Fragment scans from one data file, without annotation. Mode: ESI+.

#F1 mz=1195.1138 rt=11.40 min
122.0061:10 205.2044:11 313.2728:100 341.3022:33 367.3190:19 441.4149:11 563.5344:33 579.5311:46 605.5447:36

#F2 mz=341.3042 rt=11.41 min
56.0545:16 60.9248:14 64.9138:16 326.2133:20 341.3035:100

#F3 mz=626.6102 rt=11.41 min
53.0017:59 84.9970:74 313.7603:100 324.7593:90 523.3918:92

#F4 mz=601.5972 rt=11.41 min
70.9977:43 148.1917:53 223.9402:62 433.2250:63 553.2028:56 566.5409:100

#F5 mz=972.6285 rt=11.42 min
68.9511:8 198.0483:9 389.2711:12 498.2492:11 540.1209:11 547.2172:9 689.6400:100 942.6485:9 961.2932:10

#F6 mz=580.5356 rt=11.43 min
341.2181:26 397.8441:20 541.2312:21 580.5402:100

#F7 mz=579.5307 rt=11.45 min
77.0779:16 185.2031:14 470.3228:18 579.5252:100

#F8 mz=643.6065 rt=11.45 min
69.0463:28 70.9994:29 286.1781:47 314.2770:50 340.2918:48 342.3045:44 529.5182:39 608.5582:100

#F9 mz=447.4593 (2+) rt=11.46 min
74.0598:2 97.1004:1 248.9329:1 268.2989:12 296.8100:3 305.8145:2 314.3280:5 314.8305:2 340.3189:14 341.3532:9 422.8027:2 431.3590:2 438.4530:5 438.9501:8 439.4439:3 447.4578:100 533.9846:2 554.5980:2

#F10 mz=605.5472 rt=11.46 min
116.0105:66 303.0443:31 540.7557:32 575.9153:39 605.5432:100

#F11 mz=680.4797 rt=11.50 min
124.0758:14 143.8898:16 278.2527:19 423.8618:18 463.3226:16 551.3209:72 565.5504:33 591.4301:18 607.3895:90 663.4489:100

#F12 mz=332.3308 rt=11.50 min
65.9241:4 91.0541:5 146.9043:4 149.0592:27 311.8326:4 332.3299:100

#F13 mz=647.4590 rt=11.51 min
69.0134:11 115.9092:11 224.8977:10 275.2153:12 340.3653:10 409.8812:13 540.7583:13 647.4540:100

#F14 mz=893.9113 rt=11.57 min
109.9934:15 114.8707:20 184.0732:21 341.3519:100 607.6054:61 647.6349:20 814.9874:20 893.8983:47

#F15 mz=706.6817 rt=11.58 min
59.0606:100 59.9107:10 199.1172:10 437.6795:14

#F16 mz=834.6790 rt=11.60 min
101.0967:11 184.0725:19 194.8774:11 820.1432:13 834.6755:100

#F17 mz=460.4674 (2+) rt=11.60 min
65.6843:7 86.5050:7 91.2932:13 122.0677:7 126.7180:7 176.3206:7 203.2774:8 268.2983:16 284.3215:7 295.0793:9 314.3281:11 366.3363:14 460.4653:100

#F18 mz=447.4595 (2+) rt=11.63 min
71.0857:2 85.1011:2 192.7010:2 268.2989:10 269.3026:1 287.3054:2 296.8101:4 297.3091:2 314.3284:6 314.8298:3 340.3198:14 341.3537:10 342.3558:2 438.4541:7 438.9494:5 439.4475:2 447.4580:100 554.5925:2

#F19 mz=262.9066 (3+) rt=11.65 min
63.6554:6 63.8052:7 84.4191:7 141.4158:8 142.9480:21 164.9294:100 234.8238:9 238.6471:8 244.8949:20 683.4603:8

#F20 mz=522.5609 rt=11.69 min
50.6993:5 51.4431:5 55.8886:6 70.4411:6 70.5978:6 72.5621:7 73.1852:7 81.3873:6 86.2222:7 86.2818:6 91.7094:6 103.5403:6 519.1359:8 522.5573:100

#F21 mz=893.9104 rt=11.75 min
104.9899:43 258.0338:50 341.3521:100 461.3218:49 607.6104:80 893.9092:58

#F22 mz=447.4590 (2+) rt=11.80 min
73.1553:3 77.1603:3 85.5013:3 114.8908:3 166.9829:3 236.6288:4 251.1190:4 268.2984:16 340.3199:16 341.3521:13 438.2617:4 438.4509:8 438.9495:5 447.4576:100 504.5821:4 794.9026:4 847.4795:5 886.1148:4

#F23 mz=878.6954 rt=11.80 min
79.9300:34 146.9816:46 184.0733:56 192.1266:49 207.9592:50 259.9421:41 407.3359:46 819.6121:100 878.6826:67

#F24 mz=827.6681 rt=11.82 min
74.9207:41 80.0583:40 86.0961:60 134.8883:41 146.9814:65 169.1562:44 174.9764:42 457.5579:53 499.8976:58 768.5886:100 813.5970:54 827.6705:65

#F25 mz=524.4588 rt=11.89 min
97.8669:57 105.0695:86 108.0353:52 132.0932:67 144.0927:100 253.1919:64 267.9294:60 268.2193:78 493.1904:63

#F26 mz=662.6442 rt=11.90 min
97.8976:10 141.9201:13 184.8643:12 263.7077:12 264.2677:100 278.2824:40 454.8812:15 644.6235:30

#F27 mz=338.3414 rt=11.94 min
83.0854:3 142.9476:100 240.9220:3 338.3404:11

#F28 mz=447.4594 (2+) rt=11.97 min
67.6793:6 107.4495:7 108.5103:7 112.1886:6 136.9644:8 141.9804:7 151.5613:7 268.2994:8 278.3191:8 340.3189:17 427.2806:8 438.9460:9 447.4573:100 532.6494:9 648.3813:8

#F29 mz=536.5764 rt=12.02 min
68.8833:3 139.9162:3 231.0898:4 536.5751:100

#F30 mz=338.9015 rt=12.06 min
142.9476:100

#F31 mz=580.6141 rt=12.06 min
72.9067:92 98.0842:85 154.1679:84 215.2190:100

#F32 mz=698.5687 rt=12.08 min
99.1167:6 125.9381:8 313.2728:100 314.3076:9 565.5549:49

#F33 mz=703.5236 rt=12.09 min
93.0143:8 364.7246:10 464.1856:11 605.5461:100 698.9676:12

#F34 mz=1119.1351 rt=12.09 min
111.9288:9 300.3317:9 324.0287:9 428.3987:10 499.3860:12 536.5753:100 537.5261:10 570.7004:10 599.5012:10 936.8533:12

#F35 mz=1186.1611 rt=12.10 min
313.2738:100 314.2761:64 315.2797:58 421.7189:16 566.5536:56 567.5648:63 1110.0386:15

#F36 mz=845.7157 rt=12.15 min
104.1246:3 184.0728:100 185.0758:18 269.9058:3 495.8012:3 845.7124:7

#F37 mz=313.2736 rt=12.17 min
85.9122:89 142.1398:100 149.1769:98 151.0518:93 160.0419:96 161.8920:99 170.9634:97

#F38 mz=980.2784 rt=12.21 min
86.9692:15 89.1246:14 131.8575:16 149.0444:33 167.0555:44 225.0411:22 239.0945:47 243.9897:18 281.0481:19 299.0615:100 303.9065:17 316.3870:19 355.0682:73 359.0267:64 381.9785:19 429.0866:69 503.1075:34 635.8706:22

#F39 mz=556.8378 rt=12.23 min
164.9306:7 189.9312:6 191.1715:5 204.2529:6 262.9057:100 262.9316:8 326.7209:6 544.3969:5 548.6578:7

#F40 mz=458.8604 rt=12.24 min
124.0943:5 164.9295:22 225.7370:5 244.8957:11 262.9060:100 287.7497:5 301.8526:6 304.0523:7

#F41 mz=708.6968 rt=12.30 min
59.0605:100 115.0638:9 118.8614:10 120.9661:28 144.0014:11 170.9067:10 188.1704:14 201.0041:10 218.9435:35 364.9900:11 617.4797:12

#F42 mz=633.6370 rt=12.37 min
94.9453:69 126.8450:96 130.1041:81 243.0065:72 264.2673:95 320.7751:100 444.4524:90

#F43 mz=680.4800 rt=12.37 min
73.9231:16 153.0986:18 170.9579:20 278.8900:20 287.2626:18 453.0252:24 524.8124:26 551.3233:50 607.3835:100 663.4459:56

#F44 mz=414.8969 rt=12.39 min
120.9657:100 137.0444:3 218.9423:14 316.7240:4

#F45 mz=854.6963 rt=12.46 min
86.0964:48 112.1143:33 147.9695:38 194.1081:31 244.7915:35 248.7218:33 339.1661:39 370.7446:47 795.6317:100 854.6935:98

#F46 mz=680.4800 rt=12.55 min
60.0138:23 125.0036:23 166.9192:25 258.3078:23 307.1499:28 337.2899:23 551.3251:100 570.0479:29 607.3876:96 659.3061:29 663.4486:80

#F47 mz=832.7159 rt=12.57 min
184.0727:100 832.7094:9

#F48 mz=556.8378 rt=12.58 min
50.3988:4 125.2987:5 164.9302:11 194.8444:6 262.9059:100 343.5605:6

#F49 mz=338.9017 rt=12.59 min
142.9473:100

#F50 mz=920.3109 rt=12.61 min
221.0856:41 239.0943:100 295.1039:51 524.9837:44 712.2957:51 884.3474:48

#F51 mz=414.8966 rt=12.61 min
120.9657:100 218.9421:10

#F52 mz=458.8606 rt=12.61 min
57.0202:4 132.8510:4 164.9296:35 244.8961:8 262.9059:100 424.9199:6

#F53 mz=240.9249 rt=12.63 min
51.0553:3 53.8138:3 69.1324:3 75.3369:4 124.9370:5 132.7710:4 142.9478:100 172.5200:4 173.3494:4 198.7199:5

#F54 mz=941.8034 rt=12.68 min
95.0693:6 184.0726:100 249.7622:7 637.9753:8 915.6473:10

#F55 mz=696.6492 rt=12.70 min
58.9607:7 126.0515:8 313.2716:100 351.0757:10 423.3806:77 504.1222:10 661.6171:67 689.9477:11

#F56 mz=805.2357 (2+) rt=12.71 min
139.1733:19 201.4687:25 211.8827:25 299.0600:53 355.0689:100 359.0296:46 371.1020:37 548.4045:35 573.1970:36 630.7902:36 722.6691:43 1099.4528:45 1181.5614:47 1533.3638:44

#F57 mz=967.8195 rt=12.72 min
99.8262:6 142.3969:7 184.0725:100 395.4182:9

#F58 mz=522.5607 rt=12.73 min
58.9838:9 71.9610:11 142.1742:14 193.0765:13 226.1763:12 256.9289:15 260.1907:15 289.8058:12 337.8012:13 504.3465:14 522.5576:100

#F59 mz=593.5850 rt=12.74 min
71.0854:83 85.1010:59 106.0503:40 145.8501:54 285.0899:49 546.0262:50 593.5787:100

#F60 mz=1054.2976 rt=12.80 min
87.4629:59 90.2761:55 91.2950:100 197.2858:72 225.0414:72 225.0656:72 246.1809:84 333.5945:96

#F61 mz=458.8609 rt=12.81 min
88.9710:4 164.9292:35 174.8397:4 244.8957:13 262.9058:100 378.9168:5

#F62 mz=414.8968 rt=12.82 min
120.9657:100 218.9422:17

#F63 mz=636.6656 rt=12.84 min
239.9785:12 268.2976:100 329.9773:14 368.3871:23 404.8453:13 602.9514:20 618.6486:81 636.6584:26

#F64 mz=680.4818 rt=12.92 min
129.9998:30 183.9874:27 228.1836:32 293.3033:60 495.2664:37 518.5219:35 551.3253:89 607.3884:90 663.4479:100 664.1244:36

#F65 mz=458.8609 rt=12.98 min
144.9718:4 164.9295:35 167.0487:4 244.8954:14 262.9059:100 434.9582:4

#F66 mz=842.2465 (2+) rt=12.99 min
219.0610:12 223.0620:27 257.7514:12 285.0079:33 299.0610:51 300.0612:17 330.4445:14 355.0686:100 356.0715:47 359.0290:30 360.0260:24 371.1010:44 407.4210:14 429.0893:36 430.0843:20 445.1117:17 845.4677:18 1297.0742:19

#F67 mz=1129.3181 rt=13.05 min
80.9854:27 155.1364:32 221.0848:45 239.0968:50 262.7337:42 281.0012:43 299.0622:83 355.0693:100 384.2133:39 389.2765:41 397.0783:46 430.0935:43 470.0142:38 570.1799:41 610.0548:39

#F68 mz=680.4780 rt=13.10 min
65.8992:21 110.1073:20 110.9302:24 164.7948:22 270.2462:23 312.3261:29 495.2611:32 508.8770:23 524.8137:26 551.3257:60 607.3835:100 662.6725:89 663.4473:84

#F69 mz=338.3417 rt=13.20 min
142.9475:100 338.3392:7

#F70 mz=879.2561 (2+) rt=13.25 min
216.7091:9 223.0620:15 225.0414:10 285.0102:16 297.0814:12 299.0617:39 336.7542:10 342.3330:12 355.0676:100 356.0713:34 357.0681:15 359.0275:37 371.1010:31 381.0121:11 414.1530:14 429.0879:25 1306.0804:19 1653.4552:18

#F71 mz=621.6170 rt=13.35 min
74.9880:44 96.9645:49 99.0417:52 184.9803:61 310.0323:50 370.0592:56 383.3369:52 484.7875:62 621.6116:100

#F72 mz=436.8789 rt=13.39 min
142.9475:100 210.7857:4 240.9237:22

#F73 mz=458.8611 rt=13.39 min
78.0793:4 140.0482:4 164.9297:33 244.8960:15 262.9059:100 269.2104:5

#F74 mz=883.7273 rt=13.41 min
81.0699:28 103.0143:31 132.8380:24 154.1773:31 197.0799:100 198.0821:27 199.0857:27 235.7406:24 427.9100:32 543.6875:33

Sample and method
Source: Homo sapiens
Mass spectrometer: Thermo Q Exactive Orbitrap
Preparation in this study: Monophasic extraction of cell plates with butanol-methanol 1:1; reversed-phase Acquity CSH C18 (100 x 2.1 mm, 1.7 um) on Q Exactive Orbitrap, positive mode.
Material: prostate cancer cells
Extract: butanol-methanol 1:1
Strain: CWR22res
Genotype: THEM6 overexpression
This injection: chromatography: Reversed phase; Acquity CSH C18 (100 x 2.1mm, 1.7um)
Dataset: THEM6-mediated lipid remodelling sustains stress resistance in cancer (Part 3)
